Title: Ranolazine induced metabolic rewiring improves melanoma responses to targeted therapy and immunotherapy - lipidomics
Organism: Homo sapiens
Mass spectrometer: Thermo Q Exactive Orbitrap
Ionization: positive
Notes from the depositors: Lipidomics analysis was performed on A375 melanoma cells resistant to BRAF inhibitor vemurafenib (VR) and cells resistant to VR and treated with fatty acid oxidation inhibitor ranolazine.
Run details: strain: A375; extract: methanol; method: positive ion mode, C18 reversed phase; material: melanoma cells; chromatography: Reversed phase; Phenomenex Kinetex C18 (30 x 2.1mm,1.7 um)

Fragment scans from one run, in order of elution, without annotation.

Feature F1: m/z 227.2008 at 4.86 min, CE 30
strong (>30%): 62.983 85.995 109.102 121.102 123.081 127.123 149.024
medium (5-30%): 84.082

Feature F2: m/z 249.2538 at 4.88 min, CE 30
strong (>30%): 118.123 132.139
weak (<5%): 86.097

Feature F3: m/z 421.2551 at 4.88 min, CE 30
strong (>30%): 59.061 59.936 92.105 331.800 361.273
medium (5-30%): 54.031

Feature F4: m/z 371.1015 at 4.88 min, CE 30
strong (>30%): 59.061 73.048 91.058 92.101 92.106 111.045 129.055 147.066 252.086 298.993

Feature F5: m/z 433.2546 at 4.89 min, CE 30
strong (>30%): 59.061 109.931
medium (5-30%): 57.576 68.559 80.210 88.113 88.767

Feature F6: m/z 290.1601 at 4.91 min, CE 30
strong (>30%): 60.013 78.943 142.884 169.086

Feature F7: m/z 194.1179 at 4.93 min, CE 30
strong (>30%): 194.118
medium (5-30%): 58.066 120.081 135.044 176.108

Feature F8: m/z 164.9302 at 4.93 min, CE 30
strong (>30%): 123.081 164.931
medium (5-30%): 62.983 70.026 95.086 109.102 119.086 123.117 137.096 144.835

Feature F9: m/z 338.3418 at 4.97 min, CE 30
strong (>30%): 83.892 86.938 92.102 97.067 141.050 284.818

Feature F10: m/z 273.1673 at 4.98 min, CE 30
strong (>30%): 273.167
medium (5-30%): 52.262 55.434 78.165 157.105 199.302 265.804

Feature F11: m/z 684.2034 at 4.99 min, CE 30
strong (>30%): 50.150 68.212 69.206 92.104 126.245 142.761 265.494 324.815 600.804

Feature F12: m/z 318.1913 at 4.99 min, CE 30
strong (>30%): 92.104 136.716 202.767
medium (5-30%): 51.453 54.000 59.409 82.270

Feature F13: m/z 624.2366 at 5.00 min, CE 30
strong (>30%): 92.103 186.972 198.903 299.065 372.965
